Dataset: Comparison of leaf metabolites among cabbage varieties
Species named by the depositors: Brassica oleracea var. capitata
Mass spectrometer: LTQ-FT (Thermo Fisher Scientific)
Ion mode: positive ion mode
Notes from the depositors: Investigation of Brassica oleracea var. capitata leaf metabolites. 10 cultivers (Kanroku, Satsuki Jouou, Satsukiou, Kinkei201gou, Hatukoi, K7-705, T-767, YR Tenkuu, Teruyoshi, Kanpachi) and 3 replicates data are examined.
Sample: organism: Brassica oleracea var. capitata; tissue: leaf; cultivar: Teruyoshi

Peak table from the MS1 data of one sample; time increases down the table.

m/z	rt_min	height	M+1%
907.430	10.21	9.6e3	-
438.968	10.21	8.4e3	-
611.264	10.21	4.9e3	-
210.058	10.25	2.9e4	-
906.929	10.25	1.8e4	-
230.990	10.25	1.6e4	-
631.007	10.25	1.6e4	-
619.056	10.25	1.5e4	-
567.014	10.25	1.4e4	-
402.077	10.25	1.1e4	-
210.060	10.28	3.6e4	22
601.046	10.28	2.1e4	-
409.008	10.28	1.5e4	-
195.087	10.28	1.3e4	-
437.960	10.28	1.2e4	-
402.083	10.28	1.2e4	-
599.057	10.28	1.1e4	-
308.000	10.28	1.0e4	-
1102.622	10.28	5.8e3	-
1101.768	10.28	4.1e3	-
810.452	10.31	5.4e3	-
322.070	10.31	4.4e3	-
437.967	10.33	1.2e4	-
391.284	10.33	1.1e4	-
324.207	10.33	1.0e4	-
906.428	10.36	1.5e4	-
329.006	10.36	1.2e4	-
382.029	10.36	1.0e4	-
281.008	10.36	9.1e3	-
198.185	10.39	9.6e3	-
223.537	10.39	6.2e3	-
249.206	10.42	2.1e4	-
195.088	10.42	1.0e4	-
207.159	10.47	6.0e3	-
329.006	10.50	8.0e3	-
308.000	10.53	8.3e3	-
235.183	10.56	1.7e4	-
236.184	10.63	3.1e4	-
294.263	10.63	8.4e3	-
332.132	10.66	1.6e4	-
324.207	10.66	1.0e4	-
1118.645	10.66	9.6e3	-
810.953	10.66	4.6e3	-
171.076	10.71	1.8e4	-
469.339	10.71	4.5e3	-
381.035	10.74	1.7e4	-
1119.647	10.77	8.0e3	-
332.126	10.77	7.8e3	-
235.183	10.85	2.0e4	-
259.088	10.85	1.8e4	-
259.091	10.88	1.9e4	-
224.185	10.88	1.4e4	-
379.029	10.88	8.2e3	-
235.173	10.88	3.4e3	-
818.914	10.91	1.5e4	-
171.074	10.91	1.1e4	-
309.997	10.91	1.0e4	-
811.903	10.91	6.6e3	-
611.263	10.91	5.5e3	-
198.185	10.95	1.0e4	-
753.065	10.98	7.5e3	-
236.184	11.01	2.6e4	-
249.206	11.01	1.9e4	-
195.087	11.01	1.1e4	-
607.264	11.01	8.8e3	-
469.353	11.04	3.7e4	-
657.266	11.04	4.0e3	-
391.284	11.09	8.8e3	-
551.351	11.13	2.1e4	-
1104.704	11.13	6.5e3	-
143.117	11.13	5.2e3	-
308.269	11.16	7.8e3	-
382.029	11.19	1.3e4	-
1118.765	11.19	5.0e3	-
381.025	11.19	4.1e3	-
236.184	11.22	3.0e4	-
307.081	11.22	1.7e4	-
1121.730	11.22	6.8e3	-
613.158	11.25	3.0e4	-
268.061	11.25	1.0e4	-
611.299	11.25	3.4e3	-
540.946	11.29	2.6e4	-
334.149	11.29	1.4e4	-
307.077	11.29	9.9e3	-
391.284	11.34	1.2e4	-
224.185	11.37	1.1e4	-
378.043	11.37	1.1e4	-
198.185	11.37	1.0e4	-
469.348	11.37	8.3e3	-
380.040	11.40	7.3e3	-
811.878	11.40	4.7e3	-
381.035	11.43	1.5e4	-
377.046	11.43	3.7e3	-
1146.752	11.47	1.6e4	80
308.269	11.47	6.4e3	-
612.288	11.47	6.4e3	-
324.207	11.50	9.3e3	-
811.902	11.55	5.4e3	-
266.228	11.59	7.0e3	-
610.305	11.59	5.8e3	-
308.269	11.62	7.9e3	-
236.180	11.62	5.6e3	-
611.263	11.62	4.5e3	-
470.356	11.66	1.7e4	-
268.061	11.66	9.7e3	-
182.080	11.66	9.6e3	-
391.283	11.66	9.4e3	-
380.037	11.66	8.1e3	-
224.011	11.66	6.5e3	-
279.159	11.66	5.3e3	-
249.201	11.66	3.7e3	-
198.185	11.70	8.7e3	-
613.211	11.70	6.4e3	-
469.339	11.70	5.6e3	-
811.439	11.70	5.0e3	-
782.256	11.73	1.9e4	-
224.185	11.73	1.3e4	-
171.076	11.73	8.2e3	-
267.236	11.73	5.9e3	-
540.593	11.73	4.7e3	-
1123.676	11.78	1.5e4	81
391.283	11.82	1.1e4	-
223.106	11.85	1.0e4	-
1139.650	11.85	1.0e4	-
274.006	11.91	1.2e4	-
268.061	11.91	1.0e4	-
224.011	11.99	7.2e3	-
610.273	12.03	1.8e4	-
319.150	12.06	3.7e4	-
381.035	12.06	1.7e4	-
755.063	12.06	1.0e4	-
625.274	12.09	2.3e4	-
338.253	12.09	2.1e4	-
132.100	12.09	1.5e4	-
173.130	12.09	1.2e4	-
380.300	12.12	3.4e4	-
611.263	12.12	1.0e4	-
182.079	12.15	3.4e4	-
379.038	12.15	3.4e4	-
223.107	12.15	3.2e4	-
263.140	12.15	3.1e4	-
263.137	12.15	1.5e4	-
1102.621	12.15	9.4e3	-
235.184	12.15	9.1e3	-
236.184	12.18	3.4e4	-
223.104	12.22	1.7e4	-
182.080	12.22	1.6e4	-
297.038	12.26	1.9e4	-
297.034	12.26	9.8e3	-
235.176	12.29	3.0e4	-
540.947	12.29	2.8e4	-
1123.676	12.29	1.8e4	-
380.037	12.29	1.1e4	-
266.232	12.32	2.7e4	-
195.087	12.32	1.3e4	-
249.206	12.35	1.5e4	-
248.034	12.35	1.3e4	-
1147.756	12.35	1.3e4	-
818.914	12.35	1.0e4	-
198.185	12.35	8.7e3	-
612.207	12.38	3.6e4	-
610.210	12.38	2.2e4	-
174.131	12.47	2.9e4	-
1495.747	12.50	2.9e4	-
380.300	12.50	2.7e4	-
384.213	12.50	2.6e4	-
1101.619	12.50	1.8e4	-
641.269	12.50	1.5e4	-
384.218	12.53	3.3e4	-
132.101	12.53	2.1e4	-
223.535	12.53	1.7e4	-
223.538	12.53	1.6e4	-
1119.650	12.53	1.0e4	-
1232.787	12.56	3.3e4	99
173.130	12.56	1.8e4	-
753.065	12.56	1.2e4	-
381.035	12.62	1.8e4	-
751.068	12.66	9.7e3	-
611.214	12.66	7.7e3	-
818.914	12.71	1.6e4	-
1148.754	12.74	1.0e4	-
195.087	12.74	9.6e3	-
1118.658	12.74	9.1e3	-
274.006	12.74	8.8e3	-
236.184	12.78	3.3e4	-
253.126	12.78	2.7e4	-
206.101	12.78	1.8e4	-
323.068	12.78	1.8e4	-
1139.650	12.78	1.2e4	85
540.939	12.78	9.2e3	-
378.039	12.81	2.7e4	-
298.186	12.81	1.6e4	-
236.179	12.81	5.5e3	-
540.946	12.84	3.0e4	-
541.280	12.84	1.4e4	-
342.140	12.87	1.3e4	-
308.000	12.87	1.2e4	-
308.269	12.87	9.9e3	-
470.356	12.92	2.8e4	-
249.206	12.92	1.7e4	-
